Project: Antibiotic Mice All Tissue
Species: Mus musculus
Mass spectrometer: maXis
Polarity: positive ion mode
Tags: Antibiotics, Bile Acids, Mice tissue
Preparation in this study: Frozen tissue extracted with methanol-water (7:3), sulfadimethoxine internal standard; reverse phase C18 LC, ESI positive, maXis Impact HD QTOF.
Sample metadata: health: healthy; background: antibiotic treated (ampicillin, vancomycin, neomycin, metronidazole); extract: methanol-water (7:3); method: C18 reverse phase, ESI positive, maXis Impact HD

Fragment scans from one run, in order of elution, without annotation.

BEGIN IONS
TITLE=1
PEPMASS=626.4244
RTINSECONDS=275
84.0814 4
177.0554 5
185.1310 5
198.1237 4
199.1820 10
215.1382 6
216.1428 7
227.1758 9
298.2191 10
300.1590 5
305.1840 5
393.9721 4
395.9729 4
396.9673 5
456.9939 6
463.2762 5
477.0055 4
479.0001 7
480.2637 5
513.3477 6
540.0116 5
541.0181 12
542.0199 7
559.0323 8
622.0314 8
622.9285 7
623.0372 100
624.0339 34
END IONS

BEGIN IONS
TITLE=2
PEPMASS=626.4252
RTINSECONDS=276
125.0684 4
159.0878 4
166.0569 4
198.1157 3
207.0653 5
217.1257 4
227.1549 3
227.1776 6
229.1527 5
300.2248 4
337.2437 6
352.9522 4
369.1762 4
393.9756 6
395.9684 5
400.2556 4
416.9883 5
462.2623 9
476.9937 5
477.9977 4
478.9880 5
540.0109 6
541.0170 14
559.0396 5
622.0480 9
623.0331 100
624.0422 40
626.4247 5
END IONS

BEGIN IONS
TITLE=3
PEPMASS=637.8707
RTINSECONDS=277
136.0742 7
171.1492 6
199.1799 64
200.1819 6
213.0817 7
213.1586 12
227.1756 100
228.1742 17
261.1435 6
312.2292 8
319.2605 6
326.2450 45
327.2512 15
328.1904 7
337.2542 13
338.2611 9
345.2146 6
380.2892 9
390.2599 7
398.2431 6
398.3246 8
425.3161 9
462.2670 28
480.2770 14
489.3091 8
500.2800 7
560.3699 6
588.3877 7
END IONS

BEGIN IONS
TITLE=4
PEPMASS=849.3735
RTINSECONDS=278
115.0856 11
147.0450 33
177.0536 100
178.0546 15
190.0531 9
217.1449 9
235.1389 10
323.0927 36
324.0974 14
326.2358 12
337.2549 11
341.1179 10
358.2110 14
411.1894 18
437.1776 11
439.1855 78
440.1857 21
462.2656 36
463.2688 11
480.2763 17
523.2932 10
557.2281 14
585.2236 33
586.2295 17
587.2360 24
592.8616 9
615.2443 48
849.3642 16
END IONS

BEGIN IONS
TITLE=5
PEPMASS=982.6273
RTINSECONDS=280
161.1310 4
190.0492 5
207.0636 4
229.1605 4
271.2029 4
337.2552 14
352.1044 4
355.2535 4
413.3147 5
430.2914 9
431.3086 6
448.3033 5
462.2697 90
463.2682 23
464.2673 12
465.2773 7
480.1878 4
480.2792 100
481.2815 28
482.2807 13
496.2485 4
498.2904 53
499.2938 27
500.2911 8
516.3010 28
517.2992 7
520.2737 4
538.2798 4
END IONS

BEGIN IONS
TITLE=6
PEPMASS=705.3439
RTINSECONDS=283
126.0219 14
162.0543 28
163.0586 4
190.0490 31
208.0607 100
209.0607 9
337.2490 6
355.2672 4
462.2701 9
463.2675 6
480.2791 14
481.2797 4
END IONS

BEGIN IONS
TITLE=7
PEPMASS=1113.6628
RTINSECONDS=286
502.3013 17
503.3039 4
504.3155 4
520.3113 100
521.3157 38
522.3231 22
523.3300 7
538.3250 11
540.3386 3
556.3348 24
557.3342 8
558.3418 4
END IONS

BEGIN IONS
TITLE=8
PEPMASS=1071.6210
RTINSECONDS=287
462.2641 6
480.2741 6
498.2895 9
502.2951 9
503.2916 3
516.3113 4
520.3083 100
521.3112 25
522.3192 16
523.3306 4
538.3177 5
556.3305 27
557.3370 9
END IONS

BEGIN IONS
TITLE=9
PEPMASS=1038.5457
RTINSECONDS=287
377.2847 5
395.2961 3
480.2764 8
502.2986 14
503.3013 9
520.3102 100
521.3132 37
522.3230 19
523.3293 4
538.3270 6
556.3342 15
557.3304 6
END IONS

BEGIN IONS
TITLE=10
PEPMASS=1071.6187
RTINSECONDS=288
207.0650 4
265.1540 3
377.2837 4
462.2661 15
463.2276 4
463.2739 9
480.2808 16
481.2812 6
498.2920 9
498.3398 3
499.2811 5
502.3002 13
503.3021 9
504.3007 4
514.2874 11
516.2967 15
520.3103 100
521.3135 49
522.3259 44
523.3223 16
538.3290 8
539.2967 3
539.3386 9
540.3379 6
556.3300 48
557.3310 9
558.3400 13
578.3145 5
END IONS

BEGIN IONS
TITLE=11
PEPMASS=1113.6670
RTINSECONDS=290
502.2993 7
504.3152 17
505.3169 4
520.3104 51
521.3109 18
522.3254 100
523.3256 25
524.3351 6
538.3143 8
540.3361 10
556.3299 16
557.3352 5
558.3401 10
559.3680 6
END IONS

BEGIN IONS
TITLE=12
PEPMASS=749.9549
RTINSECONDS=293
462.2670 4
464.2832 100
465.2861 31
466.2847 8
482.2937 35
483.2967 11
484.2989 4
500.3066 8
END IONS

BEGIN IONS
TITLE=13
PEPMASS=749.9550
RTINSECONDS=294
464.2820 100
465.2851 28
466.2824 9
482.2916 26
483.2988 8
500.3011 5
END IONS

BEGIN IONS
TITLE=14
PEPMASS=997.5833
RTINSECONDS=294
462.2703 3
464.2843 100
465.2872 25
466.2868 5
482.2949 35
483.3001 8
500.3058 7
END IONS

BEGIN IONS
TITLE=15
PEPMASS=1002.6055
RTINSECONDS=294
464.2829 100
465.2861 32
466.2845 10
482.2930 33
483.2962 11
484.2945 4
500.3043 8
999.5984 3
END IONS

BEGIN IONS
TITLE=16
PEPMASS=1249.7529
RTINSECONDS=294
207.0695 3
464.2859 18
465.2932 3
482.2959 19
483.2943 12
484.3022 5
498.3047 3
499.2933 3
500.3018 32
501.3088 6
502.2955 3
516.2845 3
982.5682 4
997.5520 4
998.6047 6
999.6072 100
1000.5997 52
1001.5159 3
1001.5946 25
1002.6129 15
1003.6126 4
1016.5982 4
END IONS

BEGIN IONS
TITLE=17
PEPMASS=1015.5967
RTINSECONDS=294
462.2690 34
463.2685 8
464.2823 100
465.2853 32
466.2808 7
480.2781 34
481.2796 10
482.2924 45
483.2962 12
484.2845 4
498.2910 24
499.2991 6
500.2961 11
501.3036 4
504.2913 4
516.3020 13
517.2974 3
522.2874 14
523.2902 4
1015.6049 3
END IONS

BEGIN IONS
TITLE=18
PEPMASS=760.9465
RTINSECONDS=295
319.2420 3
462.2613 9
464.2219 4
464.2826 100
465.2371 3
465.2874 32
466.2837 13
467.2847 4
480.2806 14
481.2672 3
481.3046 7
482.2909 26
483.2993 12
484.3006 4
498.2889 11
499.2874 4
500.3030 12
501.2971 4
502.2867 4
504.2732 10
522.2888 42
523.2942 12
524.2883 4
525.2877 4
END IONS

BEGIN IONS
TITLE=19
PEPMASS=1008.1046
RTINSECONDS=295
207.0653 6
464.2828 91
465.2870 28
466.3007 6
467.2759 5
480.2829 10
482.2921 100
483.2976 26
484.2986 13
498.2849 13
500.3029 40
501.3044 9
502.3062 14
504.2717 6
516.2963 19
517.3046 6
520.2733 5
522.2856 27
523.2836 7
981.5701 6
981.6193 5
983.5997 5
997.5922 6
999.6003 27
1000.6061 28
1001.6068 16
1002.6156 6
1003.6217 8
END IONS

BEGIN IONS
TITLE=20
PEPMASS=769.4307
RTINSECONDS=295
175.1555 4
207.0609 4
462.2419 3
464.2803 100
465.2899 33
466.2869 8
480.2713 5
482.2920 32
483.2949 10
484.3022 4
500.3115 4
505.2662 5
506.3225 3
522.2837 23
523.2971 8
END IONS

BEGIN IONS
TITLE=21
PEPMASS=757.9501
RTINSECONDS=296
337.2550 5
462.2698 18
463.2647 7
464.2843 100
465.2871 25
466.2883 10
480.2760 17
481.2810 9
482.2940 41
483.2957 11
484.2915 3
498.2827 7
499.2882 6
500.3027 6
516.3091 3
522.2836 24
523.2886 6
END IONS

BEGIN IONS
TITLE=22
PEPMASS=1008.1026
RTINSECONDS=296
462.2682 8
464.2812 78
465.2876 31
466.2840 20
476.2939 5
480.2837 8
482.2937 100
483.2227 6
483.2928 33
484.2999 9
486.2962 6
498.2252 5
498.2822 22
499.2841 8
500.3054 57
501.3076 19
502.3071 9
516.3071 14
517.3102 10
520.2598 5
522.2853 38
523.2931 7
999.5894 38
1000.6025 23
1001.5865 9
1001.6384 8
1002.6030 8
1003.5717 6
END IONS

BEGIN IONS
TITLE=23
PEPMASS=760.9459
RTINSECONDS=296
339.2675 3
462.2324 3
462.2726 10
463.2789 6
464.2834 100
465.2845 33
466.2827 10
467.2985 4
480.2723 8
481.2891 6
482.2941 26
483.2946 8
498.2886 9
499.2827 4
500.3018 9
501.3076 4
504.2724 13
505.2820 3
517.3156 3
522.2866 41
523.2946 11
524.2787 4
END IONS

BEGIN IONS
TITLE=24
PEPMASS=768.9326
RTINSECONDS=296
147.0449 3
211.1487 4
462.2619 6
463.2686 6
464.2832 100
465.2856 33
466.2878 6
480.2885 4
482.2540 5
482.2949 26
483.3031 5
500.3013 6
504.2696 4
516.3026 3
522.2832 17
523.2918 7
523.3334 4
538.2905 7
END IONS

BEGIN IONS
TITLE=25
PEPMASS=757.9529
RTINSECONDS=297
201.1592 3
229.1577 4
339.2671 6
462.2646 17
464.2287 8
464.2839 100
465.2892 30
466.2802 5
480.2787 17
481.2935 4
482.2924 41
483.3002 6
484.3089 4
486.2686 4
498.2826 9
500.3026 12
501.3148 5
502.3163 3
516.3000 7
517.2952 4
522.2877 24
523.2822 6
END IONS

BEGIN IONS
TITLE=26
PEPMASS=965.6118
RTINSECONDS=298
263.1375 4
279.1269 4
319.2201 5
337.2570 14
338.2657 4
412.2838 89
413.2896 28
430.2923 100
431.2985 29
432.2961 7
448.3035 59
449.3162 11
450.3248 4
464.2813 60
465.2846 11
466.3163 85
467.3211 21
468.3158 7
482.2910 12
483.2989 6
500.2991 3
965.6189 4
END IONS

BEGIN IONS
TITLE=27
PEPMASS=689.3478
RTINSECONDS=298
126.0216 14
145.0998 6
146.0607 53
147.1149 9
159.0872 11
159.1153 13
161.1349 9
174.0560 44
177.0572 23
178.0571 7
187.1080 10
192.0666 100
193.0671 7
208.0623 14
215.1809 7
265.1536 14
291.1317 20
293.0812 8
316.1480 8
319.2374 10
337.2500 22
382.2081 6
397.3016 7
462.2678 30
463.2670 12
464.2762 36
480.2736 9
481.2831 7
END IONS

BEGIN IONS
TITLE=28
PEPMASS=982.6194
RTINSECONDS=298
156.1121 6
213.1591 6
229.1476 6
260.0863 6
351.2590 6
412.2899 19
413.2687 7
430.2951 15
431.2998 10
432.3004 6
448.3011 12
455.2154 6
462.2677 19
464.2244 9
464.2839 100
465.2891 31
466.2784 16
466.3105 19
467.3303 8
474.1666 6
480.3344 12
482.2887 27
483.3023 12
500.2908 9
522.2831 7
684.9186 6
732.4245 6
964.6122 6
END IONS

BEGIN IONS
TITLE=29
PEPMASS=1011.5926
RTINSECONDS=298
207.0625 5
462.2646 17
464.2812 100
465.2806 27
466.3029 9
477.5581 5
480.2759 32
481.2823 7
482.2939 93
483.2969 32
484.2942 11
498.2092 6
498.2853 38
499.2098 7
499.2928 14
500.3025 46
501.3106 13
502.3001 6
516.1962 5
516.3019 43
517.2894 10
518.3024 6
522.2822 33
523.2908 21
999.4937 5
999.6016 24
1000.5814 10
1000.6198 15
END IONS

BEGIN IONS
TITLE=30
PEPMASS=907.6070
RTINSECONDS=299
173.1312 5
211.1416 8
334.0883 5
337.2672 15
339.2715 8
354.2308 7
354.2802 79
355.2813 20
372.2250 7
372.2879 100
373.2865 19
374.2999 5
390.2975 17
391.2991 9
408.2325 6
408.3065 97
409.3118 37
410.3176 6
441.2121 6
462.2567 7
464.2793 59
465.2932 15
466.2802 12
482.2819 7
488.2299 6
500.2974 5
727.3024 5
907.6027 7
END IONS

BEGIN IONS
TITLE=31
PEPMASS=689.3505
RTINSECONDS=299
126.0215 27
146.0592 46
159.1138 23
161.1300 10
173.1282 7
174.0559 43
177.0536 64
178.0585 15
187.1064 12
192.0655 100
193.0681 14
201.1610 11
208.0640 22
215.1383 13
241.1561 8
245.1257 14
287.1667 13
299.1429 7
337.2440 13
339.2748 7
439.1778 7
462.2664 28
463.2718 14
464.2864 34
465.2753 9
480.2764 27
481.2871 10
632.3616 9
END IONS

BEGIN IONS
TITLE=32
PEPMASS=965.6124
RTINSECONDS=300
120.0742 6
162.0558 6
207.0400 6
231.1699 8
263.1382 11
299.1345 16
342.1646 6
363.2993 10
412.2892 12
430.2951 9
431.3009 7
448.3048 7
462.2632 11
464.2858 100
465.2815 60
466.1993 41
466.2843 23
467.2005 12
475.1629 32
476.1833 7
482.2956 32
483.2978 8
499.2967 7
500.2936 7
522.2787 9
539.2997 6
937.3335 11
946.0577 7
END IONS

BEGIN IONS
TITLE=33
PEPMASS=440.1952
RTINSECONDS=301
96.0897 6
110.0703 11
127.1128 5
145.0295 51
147.1193 7
159.1213 7
163.1097 6
169.1021 7
171.1100 9
177.0548 100
178.0560 13
179.0555 6
183.1126 7
189.0880 5
208.0626 6
213.1197 12
230.1163 5
241.1172 10
249.1557 9
265.1541 6
288.2012 7
334.1895 5
340.1115 5
351.0827 11
355.2561 6
385.2385 5
400.1512 6
440.1961 5
END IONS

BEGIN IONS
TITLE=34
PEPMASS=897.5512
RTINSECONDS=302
229.1478 7
260.1967 7
270.1809 9
289.0800 5
383.2563 10
395.2653 6
400.3263 6
412.2474 5
440.2967 9
441.2976 7
447.2691 5
464.1999 8
464.2814 100
465.2880 21
467.2897 6
480.2786 6
482.2914 50
483.2993 14
484.3005 7
500.3000 18
501.3126 7
506.3172 6
511.3319 6
512.3332 6
522.2724 7
598.3533 11
826.4825 7
882.4915 7
END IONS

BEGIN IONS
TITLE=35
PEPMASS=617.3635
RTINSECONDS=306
86.0934 26
120.0800 36
159.0908 41
162.1004 22
175.0740 45
185.1208 21
185.1660 29
187.0744 22
203.2213 22
227.1775 22
233.1648 100
261.1631 54
272.1851 26
286.1299 20
318.1791 73
367.1358 43
372.2017 21
382.2044 19
387.1947 25
387.2672 31
389.2575 20
390.2473 21
426.2622 21
462.2598 22
504.3148 40
601.3380 20
601.4102 21
615.3884 32
END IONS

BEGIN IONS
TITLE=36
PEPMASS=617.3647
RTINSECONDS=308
120.0782 53
125.0944 17
136.0780 18
151.0730 28
165.0893 31
177.0542 20
189.0860 16
191.1049 40
192.1071 24
233.1637 100
235.0981 18
261.1555 62
268.1137 16
300.1894 19
318.1760 42
341.1171 28
349.1889 24
357.2447 17
367.1337 36
374.2537 27
389.2122 16
389.2579 34
441.2479 19
442.3174 17
443.3073 20
615.3124 17
615.3634 18
617.3571 18
END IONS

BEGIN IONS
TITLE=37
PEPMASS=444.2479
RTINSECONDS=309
110.0726 4
122.0603 10
138.0905 100
139.0950 15
140.1059 16
165.0880 4
187.1464 5
207.1487 13
208.1518 4
233.1612 8
251.1746 35
252.1817 6
253.1506 4
444.2459 6
END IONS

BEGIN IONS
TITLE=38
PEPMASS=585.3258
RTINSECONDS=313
86.1005 8
110.0731 15
116.0679 11
119.0886 6
120.0843 8
129.1016 7
157.0970 7
159.0888 10
171.1137 7
173.1343 6
177.0532 6
185.1405 5
215.1797 6
216.1025 100
217.1059 16
229.1452 7
235.0938 6
240.1284 6
244.1309 6
251.1768 7
253.1943 6
255.1074 8
284.1643 7
329.1869 53
330.1915 7
357.1788 18
358.1417 7
358.1731 11
END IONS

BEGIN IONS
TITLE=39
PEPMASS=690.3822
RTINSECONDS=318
177.0375 3
177.0611 4
192.0628 22
244.1639 8
337.2507 16
338.2538 9
462.1910 6
462.2629 100
463.2693 23
464.2308 4
464.2657 7
465.2790 3
480.2810 6
555.3121 3
653.3239 13
671.3359 5
688.3986 5
690.3748 5
END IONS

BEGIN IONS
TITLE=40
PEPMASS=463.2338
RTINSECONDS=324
84.0792 12
110.0694 11
120.0799 100
121.0833 15
126.0204 9
129.1020 36
130.0896 10
135.1170 8
145.0985 8
147.1160 16
159.0880 10
159.1143 10
161.1327 9
173.1324 12
187.1001 9
187.1526 10
203.2476 8
207.1115 52
208.1109 10
211.1463 8
225.1616 8
226.1196 16
231.1323 7
243.1439 8
244.1285 12
244.1640 12
250.1284 8
281.1422 8
END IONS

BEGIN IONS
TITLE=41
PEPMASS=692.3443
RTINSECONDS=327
86.0953 8
120.0791 13
126.0232 39
145.0268 9
147.1136 9
151.0744 8
159.1169 17
173.1271 9
177.0552 100
178.0562 10
200.1453 9
202.0801 8
208.0662 9
244.1626 30
246.1276 9
277.1143 9
277.2141 8
302.1270 8
319.2451 22
337.2545 25
351.2599 17
355.2533 9
414.2336 10
462.2679 58
463.2744 16
480.2726 10
523.3058 11
658.3729 9
END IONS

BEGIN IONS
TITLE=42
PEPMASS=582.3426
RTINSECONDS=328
88.0400 4
116.0187 4
129.0986 5
130.0481 18
134.0286 5
138.0224 10
145.0674 10
159.1141 6
161.1313 5
162.0210 100
163.0231 5
163.1509 5
164.0265 5
180.0333 27
185.1290 5
187.1429 4
201.1620 7
213.1604 5
229.1287 4
239.1732 5
253.1940 5
269.2257 7
349.2900 22
367.2984 9
368.3102 9
381.2596 5
399.2722 10
400.2717 6
END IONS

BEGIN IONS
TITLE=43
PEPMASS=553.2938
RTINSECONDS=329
85.0280 10
112.0624 4
117.0686 6
118.0723 5
122.0274 6
129.1032 5
130.0840 7
143.1184 4
144.1029 5
147.1205 6
159.1102 4
164.0372 13
170.1381 5
187.1492 9
212.1471 6
215.1493 5
217.1323 5
245.1346 8
261.1388 5
272.1821 8
275.1239 5
294.1319 4
331.1887 15
378.3023 5
392.2781 5
397.2766 4
551.3298 5
553.2958 100
END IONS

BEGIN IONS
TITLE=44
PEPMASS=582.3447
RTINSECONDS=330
86.0963 4
111.0801 3
120.0128 13
129.0992 4
130.0486 24
135.1182 4
138.0213 25
145.0654 7
146.0669 3
147.1135 6
159.1153 4
162.0222 100
163.0247 11
164.0193 4
171.1126 4
175.1453 4
180.0299 20
187.1453 3
199.1478 5
201.1205 4
201.1653 6
213.1630 7
241.1944 4
254.1914 5
281.2245 3
349.2914 14
367.3037 5
399.2720 5
END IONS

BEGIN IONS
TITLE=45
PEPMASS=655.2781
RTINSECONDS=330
86.0887 4
110.0760 6
120.0801 7
159.0888 9
165.0927 19
169.0978 7
173.1349 6
174.1003 4
177.0540 5
183.1466 6
191.1756 5
213.0680 5
215.1388 5
220.1702 4
251.2033 5
276.1336 6
278.1297 7
280.1562 5
289.1460 4
299.1391 7
300.1736 5
313.1320 4
313.2043 5
316.1792 5
323.2582 7
378.1565 4
637.3286 4
655.2778 100
END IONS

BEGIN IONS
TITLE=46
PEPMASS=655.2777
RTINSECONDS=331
109.0990 9
110.0691 6
120.0819 7
130.0383 9
147.1160 17
162.0500 7
164.0388 6
165.0905 36
173.0937 9
173.1314 9
175.1477 7
185.0934 7
187.1411 10
191.0400 8
205.1233 10
223.1491 7
226.1179 10
250.1217 8
253.1591 6
269.1667 6
397.3032 8
399.1760 7
409.3051 7
411.2889 8
481.2721 7
509.3022 6
636.2949 7
655.2782 100
END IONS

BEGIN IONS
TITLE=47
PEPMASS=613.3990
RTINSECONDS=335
121.1033 21
123.1165 19
159.1154 24
165.1272 13
173.1306 12
175.1519 11
187.1481 17
191.1068 21
201.1611 27
203.1825 19
213.1640 26
215.1793 25
217.1990 12
229.1913 12
253.1949 34
254.2007 18
255.2095 76
256.2127 16
257.2227 14
271.2004 13
283.2382 11
309.2590 20
363.2998 12
381.3136 100
382.3157 38
383.3386 54
384.3331 19
399.3264 15
END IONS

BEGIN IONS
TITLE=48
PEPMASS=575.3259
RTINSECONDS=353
102.0523 8
120.0831 11
124.1134 8
126.0236 11
133.1026 9
155.0966 9
159.0980 8
172.1166 8
173.1238 8
174.1179 8
206.0999 21
207.1433 12
215.1369 8
229.1520 9
230.1569 8
253.0908 8
255.2032 10
259.0954 11
268.2228 8
271.1790 100
272.1833 24
299.1736 36
300.1738 17
317.1624 11
319.1793 32
320.1867 11
397.2311 10
412.2526 11
END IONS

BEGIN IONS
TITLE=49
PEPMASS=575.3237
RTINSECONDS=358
110.0731 13
116.0741 10
124.1142 5
137.1319 11
141.0255 5
144.0799 5
152.0756 5
158.0947 9
172.1227 7
206.1028 17
207.0995 5
229.1573 11
255.2199 6
263.1294 5
271.1797 100
272.1799 24
299.1727 40
300.1784 7
318.2321 6
319.1853 18
320.1880 13
321.1671 6
383.2915 5
399.2531 32
400.2477 17
412.2618 8
413.2748 5
572.0567 5
END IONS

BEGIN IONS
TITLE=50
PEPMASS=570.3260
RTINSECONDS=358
95.0171 6
95.0452 7
109.0556 6
126.0223 5
133.1012 6
151.0753 100
152.0829 11
155.0847 6
159.0922 8
162.0305 6
165.1278 6
175.0786 13
175.1174 9
186.1259 8
191.1079 12
195.0544 6
200.1458 5
205.1166 11
209.0668 6
217.0809 9
217.1296 6
247.0902 7
247.1107 7
257.1497 6
317.1241 6
330.1581 7
359.2603 17
360.2547 15
END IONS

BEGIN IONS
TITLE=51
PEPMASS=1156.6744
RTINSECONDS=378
263.2365 3
337.2736 100
338.2768 20
355.2760 3
478.2919 76
479.2970 18
480.2975 4
END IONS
